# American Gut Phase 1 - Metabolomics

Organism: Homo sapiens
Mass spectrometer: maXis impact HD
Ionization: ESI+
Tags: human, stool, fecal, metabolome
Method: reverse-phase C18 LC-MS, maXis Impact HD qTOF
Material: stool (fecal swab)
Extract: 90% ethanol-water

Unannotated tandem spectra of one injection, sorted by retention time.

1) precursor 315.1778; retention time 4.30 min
#Peak m/z	Relative %
85.0632	7
133.0584	5
133.1029	9
134.0585	7
134.1058	5
135.0867	5
135.1157	5
141.0502	6
169.1034	6
194.0496	6
195.1394	9
197.0948	6
224.1189	7
227.1456	6
229.1003	6
229.1307	10
256.0835	6
263.0768	6
297.1622	8
297.2236	6
299.2600	6
315.1790	100

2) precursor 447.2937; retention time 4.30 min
#Peak m/z	Relative %
124.0835	4
128.0701	5
130.0272	3
143.0871	3
147.1165	2
149.0915	5
161.1335	2
179.0743	3
180.1020	2
210.0762	2
271.2073	5
273.2183	4
381.1384	3
410.3118	3
428.2680	4
428.3160	50
429.3185	15
430.3317	33
431.2096	2
431.3277	9
445.2230	5
447.2923	100

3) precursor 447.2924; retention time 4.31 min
#Peak m/z	Relative %
89.0596	3
102.0715	2
105.0699	1
128.0701	2
157.0323	1
161.1333	2
193.1374	1
254.1688	1
255.2117	2
273.2234	3
289.1257	1
329.1393	1
367.2162	1
414.3089	2
428.3169	29
429.3168	10
430.2713	2
430.3327	24
431.3347	8
432.2332	2
445.2242	3
447.2935	100

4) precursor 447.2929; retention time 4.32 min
#Peak m/z	Relative %
128.0750	1
129.0674	1
131.0711	1
149.0231	2
161.1343	2
237.0755	2
255.2116	1
271.2036	2
272.2161	1
273.2254	2
307.1905	1
401.1293	1
428.3175	22
429.3245	6
430.2878	2
430.3302	17
431.2254	2
431.3346	3
445.2299	4
445.2914	1
445.7635	1
447.2932	100

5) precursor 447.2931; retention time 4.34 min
#Peak m/z	Relative %
89.0617	4
128.0699	2
133.0880	3
177.1103	3
193.0496	6
201.1199	1
215.1277	4
221.1104	1
237.0730	5
254.1441	1
259.1580	1
271.2134	2
339.1980	2
427.2482	3
427.7477	2
428.3173	20
429.1219	1
429.3237	7
430.3327	7
431.3354	4
444.7246	2
447.2929	100

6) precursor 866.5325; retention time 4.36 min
#Peak m/z	Relative %
107.0845	12
133.0894	21
177.1108	14
197.1026	14
203.1085	11
215.1261	100
216.1318	15
259.1557	28
279.1640	12
303.1890	16
304.1736	11
347.2046	12
447.9107	12
454.8051	11
486.5481	20
538.8221	12
631.2827	13
648.2948	23
677.2287	17
683.3073	12
830.7690	22
866.5349	73

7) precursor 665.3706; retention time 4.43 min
#Peak m/z	Relative %
89.0590	4
117.0905	5
124.0829	4
133.0829	8
144.0751	4
155.0998	4
164.0948	4
173.0875	3
177.1144	13
205.1241	4
223.0699	4
242.1433	6
243.1490	4
283.1778	6
367.1933	4
425.7283	3
538.3349	3
617.0209	4
635.4128	4
657.3485	5
662.4351	5
665.3736	100

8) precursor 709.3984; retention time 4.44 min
#Peak m/z	Relative %
133.0861	3
166.0869	2
177.1193	3
221.1360	4
287.1757	2
334.0992	2
347.1834	3
437.1695	3
445.0855	2
489.7514	3
565.2473	2
583.2228	2
613.2949	3
625.3630	3
653.4018	2
705.4536	3
706.2953	2
706.4455	5
707.2820	3
707.4264	2
707.7499	5
709.4003	100

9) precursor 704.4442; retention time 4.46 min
#Peak m/z	Relative %
81.0363	9
89.0570	15
133.0865	46
177.1149	13
180.0881	9
202.0845	11
211.1419	9
229.1438	100
230.2630	11
233.1911	9
255.2181	13
267.1748	9
273.1693	10
324.1919	11
352.1595	12
356.7263	9
363.1637	10
383.1745	11
625.3879	25
669.3925	9
687.4224	10
704.4355	73

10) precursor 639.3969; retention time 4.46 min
#Peak m/z	Relative %
87.0461	7
89.0611	17
91.0647	4
102.0667	13
109.1015	5
124.0841	6
133.0875	5
177.1126	15
199.1330	100
221.1433	10
265.1693	5
331.2104	7
332.2176	5
578.3419	5
631.3186	5
634.9946	5
636.3618	26
637.3248	6
637.3815	10
637.4251	8
637.8799	5
639.4059	7

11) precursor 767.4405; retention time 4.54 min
#Peak m/z	Relative %
89.0578	11
93.0728	4
103.0396	4
119.0896	5
124.0754	8
133.0876	19
175.1086	5
199.1342	21
206.1404	4
303.1679	5
397.0833	5
454.9532	5
524.7673	5
563.2651	5
609.2838	5
624.3198	6
671.2806	6
687.4428	5
728.9913	4
765.3455	5
765.3962	7
767.4355	100

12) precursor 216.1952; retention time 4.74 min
#Peak m/z	Relative %
86.0604	5
93.0378	5
109.0660	3
131.1087	5
137.0950	3
156.1549	5
156.1763	6
157.1734	3
172.1689	4
173.1194	3
174.1864	100
175.1936	7
181.1669	6
186.0572	4
189.0934	4
195.0091	4
198.1825	18
199.1855	4
207.1085	6
216.1974	69

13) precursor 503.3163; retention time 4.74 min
#Peak m/z	Relative %
92.0587	3
106.0711	3
116.0796	4
117.0921	3
131.0909	6
139.0505	4
158.1169	3
172.1200	3
177.1200	9
201.1341	7
216.1008	4
236.0748	4
243.1598	6
261.1476	5
325.1789	5
325.2749	4
335.1684	3
337.9944	4
410.2103	3
500.2189	5
501.2724	9
503.3188	100

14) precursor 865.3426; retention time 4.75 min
#Peak m/z	Relative %
133.0968	15
185.1324	8
218.1017	8
219.1398	7
237.0800	8
277.2031	7
282.1085	11
386.0994	9
399.1975	8
523.2267	7
527.9652	10
549.2948	7
628.2167	10
750.3613	8
766.0377	12
802.1983	8
836.3799	8
849.3278	8
861.3472	8
863.3578	8
863.4317	7
865.3533	100

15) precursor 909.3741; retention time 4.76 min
#Peak m/z	Relative %
177.1120	7
193.0512	11
205.1529	6
291.1126	6
294.0348	7
321.6766	6
386.1012	8
388.1498	6
429.1113	13
430.1237	8
448.2631	6
474.1403	6
493.2354	8
571.2870	6
610.9937	6
641.3112	6
724.7451	7
751.5940	7
887.5045	7
896.8082	7
907.3297	6
909.3729	100

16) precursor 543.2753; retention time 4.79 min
#Peak m/z	Relative %
89.0631	20
133.0901	9
135.1176	7
137.1335	5
149.0986	7
155.1010	7
159.1195	9
220.1431	6
241.1150	12
301.1461	6
361.1670	7
373.2384	5
421.1818	17
421.7781	7
481.1959	8
481.2314	6
523.3723	6
540.3339	8
540.6369	6
541.2255	100
541.2838	24
543.2795	52

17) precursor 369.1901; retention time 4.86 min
#Peak m/z	Relative %
97.0658	7
107.0774	7
133.1033	7
149.1297	7
150.1330	7
175.1057	7
185.1323	10
189.1289	7
193.0833	7
206.1267	7
225.0471	7
233.1147	7
253.1476	7
255.1206	10
289.2104	7
325.9882	7
333.2187	7
335.2059	13
353.2216	14
357.7067	7
367.1783	30
369.1906	100

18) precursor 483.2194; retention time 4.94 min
#Peak m/z	Relative %
93.0697	10
127.0731	6
129.0687	5
137.0991	7
161.1294	7
175.0972	5
178.1177	6
180.0989	7
249.1088	6
255.1448	5
303.1581	26
305.1656	6
361.1359	5
363.1648	8
383.0814	5
383.2772	5
420.2164	5
421.1895	8
423.2040	21
481.2060	39
481.3072	6
483.2188	100

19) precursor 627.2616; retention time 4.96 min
#Peak m/z	Relative %
117.0980	9
133.0860	13
177.1110	25
185.1337	12
221.1474	8
225.1820	13
243.1538	8
281.1727	9
292.9299	8
437.2381	9
447.1936	9
448.2047	8
478.9911	11
507.2185	9
568.2316	11
615.3237	8
623.0152	10
624.0321	100
624.3286	9
625.0323	24
625.2350	13
627.2614	90

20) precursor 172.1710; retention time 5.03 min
#Peak m/z	Relative %
83.0472	3
87.0437	4
109.1013	2
111.0772	3
116.1075	3
125.0347	3
127.1141	3
130.0609	4
145.9733	3
148.0119	2
148.9838	5
150.0133	3
154.1249	4
156.9803	2
157.0643	3
172.1692	100

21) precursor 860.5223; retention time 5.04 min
#Peak m/z	Relative %
135.0822	10
175.9734	11
203.1061	8
215.1274	100
216.1277	22
223.1310	10
259.1572	14
303.1844	13
304.9558	8
330.2027	9
416.2459	10
421.2520	19
523.3371	9
562.1313	10
617.3214	10
801.7596	11
818.4060	9
837.8279	14
839.8455	9
857.3400	31
858.3331	13
860.5289	61

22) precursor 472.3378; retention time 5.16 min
#Peak m/z	Relative %
89.0601	3
133.0865	3
171.1384	100
172.1417	12
453.3062	13
454.3097	3
470.3341	10

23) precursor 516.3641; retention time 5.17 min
#Peak m/z	Relative %
89.0601	4
133.0858	4
171.1384	100
172.1419	11
177.1120	3
497.3329	18
498.3363	5
514.3594	24

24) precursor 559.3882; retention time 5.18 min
#Peak m/z	Relative %
89.0599	5
133.0858	5
171.1382	100
172.1415	10
177.1120	3
541.3580	27
542.3622	8
559.3881	16

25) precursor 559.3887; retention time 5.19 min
#Peak m/z	Relative %
89.0599	4
133.0867	6
171.1384	100
172.1417	11
177.1121	3
303.2157	2
541.3588	26
542.3624	8
559.3884	16

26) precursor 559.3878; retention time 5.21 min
#Peak m/z	Relative %
89.0599	5
133.0855	6
171.1382	100
172.1419	12
177.1122	2
541.3593	19
542.3626	5
559.3879	12

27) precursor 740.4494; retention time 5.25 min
#Peak m/z	Relative %
171.1383	4
595.3311	4
736.4905	1
737.4968	2
740.4490	100

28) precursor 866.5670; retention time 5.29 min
#Peak m/z	Relative %
81.0708	4
87.0463	3
89.0603	8
127.1125	2
133.0854	15
171.1388	100
172.1421	3
173.1451	2
177.1127	6
207.1748	3
209.1369	3
211.1536	2
215.1248	4
221.1359	4
225.1603	2
309.2800	3
323.2570	4
440.3193	2
773.1237	3
849.5042	4
849.5745	3
866.5717	41

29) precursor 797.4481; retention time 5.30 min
#Peak m/z	Relative %
85.1019	4
119.0818	3
121.1028	4
143.0842	3
166.0910	3
172.1395	7
175.1508	3
183.1171	3
199.1203	3
215.1265	7
297.1856	6
473.2527	3
476.7685	5
609.3046	3
621.4149	3
704.4245	3
793.0861	3
793.3429	3
793.4992	5
795.4176	5
795.4952	6
797.4519	100

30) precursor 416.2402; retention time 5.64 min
#Peak m/z	Relative %
81.0700	3
91.0554	5
95.0876	3
105.0709	3
107.0866	3
109.1004	2
119.0861	12
120.0897	3
133.1021	13
134.1089	2
146.1063	2
147.1164	5
175.1487	100
176.1529	18
177.1564	2
235.1687	3
416.2354	10

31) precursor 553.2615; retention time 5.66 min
#Peak m/z	Relative %
80.0575	8
89.0591	14
129.0707	9
131.0828	8
171.1363	12
175.0969	5
199.1437	6
217.1116	5
313.1996	5
330.7482	6
337.1603	6
346.2088	5
373.1856	7
383.7583	6
433.2082	9
472.2830	6
493.2441	12
494.2398	8
495.2609	5
535.2534	6
551.2728	6
553.2579	100

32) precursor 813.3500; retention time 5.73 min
#Peak m/z	Relative %
131.0832	9
133.0904	6
169.0990	7
185.1344	6
190.1188	6
251.1798	24
311.2007	11
571.2943	8
573.2736	7
631.3130	7
633.2800	9
693.3133	15
751.3550	8
752.3514	10
753.3395	17
754.3283	9
754.3557	12
809.3470	6
810.3575	9
810.4140	7
811.3722	71
813.3496	100

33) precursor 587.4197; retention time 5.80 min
#Peak m/z	Relative %
89.0604	5
133.0860	6
177.1129	2
199.1696	100
200.1731	13
569.3904	20
570.3929	8
587.4186	19

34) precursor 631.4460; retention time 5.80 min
#Peak m/z	Relative %
89.0605	5
133.0870	5
177.1127	2
199.1696	100
200.1730	13
613.4167	9
614.4202	4
631.4460	15

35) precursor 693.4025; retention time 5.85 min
#Peak m/z	Relative %
89.0574	2
128.0601	1
133.0864	2
171.1318	1
177.1144	3
199.1240	2
199.1692	3
200.1767	2
221.1372	1
250.1781	1
319.1414	2
331.1708	1
349.1732	2
371.1647	5
441.2858	1
557.2709	1
635.4000	6
689.4465	1
690.4337	2
691.3989	1
691.4584	4
693.4056	100

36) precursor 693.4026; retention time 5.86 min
#Peak m/z	Relative %
89.0606	4
115.0751	4
123.0791	2
133.0875	4
135.0818	2
155.1014	3
177.1125	3
199.1670	2
331.1846	2
350.1799	2
363.1710	3
371.1570	7
459.2667	2
473.2757	2
635.4025	5
636.4109	3
689.4327	3
690.4057	2
690.8012	2
691.4202	3
691.4641	8
693.4059	100

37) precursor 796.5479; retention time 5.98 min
#Peak m/z	Relative %
133.0883	3
171.1399	3
178.9971	2
313.2099	3
337.2369	3
396.6922	2
437.2589	2
497.2816	2
673.3651	2
676.3735	2
688.1168	2
723.6525	2
725.9729	2
737.3560	2
739.3792	2
793.3830	2
793.4786	5
793.5286	6
793.5854	4
794.4614	2
794.5747	2
796.5493	100

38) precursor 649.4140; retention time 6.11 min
#Peak m/z	Relative %
117.0899	5
133.0861	11
135.0816	3
147.1181	4
158.1076	3
214.1886	3
227.1774	3
229.1944	11
247.2031	3
323.2089	3
349.2355	4
418.2262	4
469.2844	7
529.2980	12
530.2968	5
569.3142	5
645.4119	6
646.4227	23
647.3738	7
647.4379	22
647.7357	4
649.4122	100

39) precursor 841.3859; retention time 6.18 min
#Peak m/z	Relative %
89.0615	4
133.0853	3
223.1488	2
279.2155	6
280.2152	4
339.2315	2
460.2925	2
539.2979	2
659.3466	3
661.3190	4
719.3630	3
721.3403	5
722.3533	2
760.3873	2
779.3813	5
781.3632	20
782.3723	5
837.4624	3
838.4210	3
838.4974	2
839.3995	47
841.3840	100

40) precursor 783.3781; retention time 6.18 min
#Peak m/z	Relative %
89.0607	11
133.0874	11
171.1375	13
291.1596	7
423.2494	8
481.2787	8
483.2730	9
601.3417	7
603.3250	11
604.3320	10
661.3489	11
662.3485	7
663.3453	15
721.3691	17
723.3652	28
724.3590	18
779.3819	16
780.3851	24
780.4943	8
781.3964	85
781.5007	10
783.3823	100

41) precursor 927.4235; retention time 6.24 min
#Peak m/z	Relative %
133.0883	3
145.1024	4
177.1105	3
305.2276	6
365.2450	3
507.2726	3
625.3328	4
627.3076	4
687.3414	3
807.3732	5
808.3851	4
865.4179	10
867.4088	19
868.4117	6
869.3983	4
923.0698	3
923.4811	3
923.5767	5
924.0656	4
925.4403	35
925.5594	7
927.4229	100

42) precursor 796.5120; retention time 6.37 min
#Peak m/z	Relative %
89.0605	1
133.0856	2
227.2001	3
228.2043	2
595.3316	3
792.5618	2
793.4805	2
793.9802	2
796.5120	100

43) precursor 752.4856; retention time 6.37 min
#Peak m/z	Relative %
89.0597	2
133.0857	2
177.1116	1
227.2009	2
228.2034	2
551.3034	3
749.4531	2
749.9556	2
750.4550	1
752.4859	100

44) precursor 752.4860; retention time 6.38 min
#Peak m/z	Relative %
133.0862	2
227.2008	2
228.2047	2
551.3063	3
752.4863	100

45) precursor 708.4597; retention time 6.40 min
#Peak m/z	Relative %
133.0858	2
177.1124	1
507.2770	2
708.4594	100

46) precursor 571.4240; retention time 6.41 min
#Peak m/z	Relative %
89.0600	5
133.0865	5
177.1127	2
227.2008	100
228.2042	16
553.3948	14
554.3982	4
571.4244	9

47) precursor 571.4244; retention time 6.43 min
#Peak m/z	Relative %
89.0602	4
133.0861	6
177.1126	4
227.2009	100
228.2044	18
553.3946	20
554.3979	6
571.4249	13

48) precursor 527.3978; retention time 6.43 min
#Peak m/z	Relative %
89.0601	3
133.0862	4
177.1111	2
227.2008	100
228.2042	16
509.3689	17
510.3722	5
527.3982	5

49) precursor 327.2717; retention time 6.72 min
#Peak m/z	Relative %
77.0061	26
95.0166	29
95.0879	4
96.0164	3
97.1029	2
103.0218	2
113.0327	2
117.0358	3
121.0327	2
137.1306	3
151.1146	2
177.1222	2
202.9661	2
235.1944	2
249.2527	2
286.3079	2
309.2616	3
310.3197	2
311.3184	2
325.2417	2
325.3027	2
327.2717	100

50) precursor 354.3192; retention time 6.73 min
#Peak m/z	Relative %
75.0262	19
77.0079	25
95.0151	23
97.1018	6
113.0280	10
117.0752	17
131.0897	24
135.0812	6
145.1060	6
147.0818	10
161.1008	8
173.1339	6
183.1696	6
253.2670	7
295.2765	8
313.3019	29
314.3009	12
330.3508	7
331.3021	100
332.2997	10
333.3063	13
354.3220	78

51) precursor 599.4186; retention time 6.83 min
#Peak m/z	Relative %
89.0615	4
133.0867	3
227.2005	100
228.2041	15
255.2337	4
553.3900	2
599.4194	20

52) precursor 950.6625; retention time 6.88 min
#Peak m/z	Relative %
89.0598	7
133.0854	12
177.1131	5
221.1352	2
255.2326	100
256.2365	16
933.6273	2
947.5973	3
950.6601	45

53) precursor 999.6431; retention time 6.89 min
#Peak m/z	Relative %
89.0613	2
133.0842	2
255.2323	15
256.2341	6
521.3690	1
755.3989	1
882.5016	1
935.4532	1
936.4552	1
941.5082	2
942.5211	1
995.4930	9
995.5726	2
995.6903	9
996.0945	1
996.4918	8
996.6196	1
996.6858	4
997.5095	4
997.6151	2
997.7188	1
999.6453	100

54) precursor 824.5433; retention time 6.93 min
#Peak m/z	Relative %
255.2320	3
256.2357	3
257.2402	1
595.3303	2
820.5908	3
821.5873	1
824.5441	100

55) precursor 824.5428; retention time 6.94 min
#Peak m/z	Relative %
255.2327	3
256.2360	3
595.3287	3
820.5894	2
821.5914	1
824.5436	100

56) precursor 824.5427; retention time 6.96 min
#Peak m/z	Relative %
255.2321	3
256.2362	2
595.3320	2
820.5933	2
824.5432	100

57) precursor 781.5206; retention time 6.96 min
#Peak m/z	Relative %
779.5135	100
781.5206	11

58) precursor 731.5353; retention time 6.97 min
#Peak m/z	Relative %
89.0601	5
133.0863	6
177.1121	2
255.2320	100
256.2357	17
507.2783	2
713.5046	12
714.5093	4
731.5355	32

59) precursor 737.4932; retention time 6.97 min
#Peak m/z	Relative %
735.4872	100
737.4932	11

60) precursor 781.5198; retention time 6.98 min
#Peak m/z	Relative %
779.5135	100
781.5194	11

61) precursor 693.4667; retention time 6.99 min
#Peak m/z	Relative %
691.4614	100
693.4675	10

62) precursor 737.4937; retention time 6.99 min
#Peak m/z	Relative %
735.4874	100
737.4938	11

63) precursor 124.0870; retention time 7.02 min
#Peak m/z	Relative %
123.0918	19
124.0403	4
124.0875	100
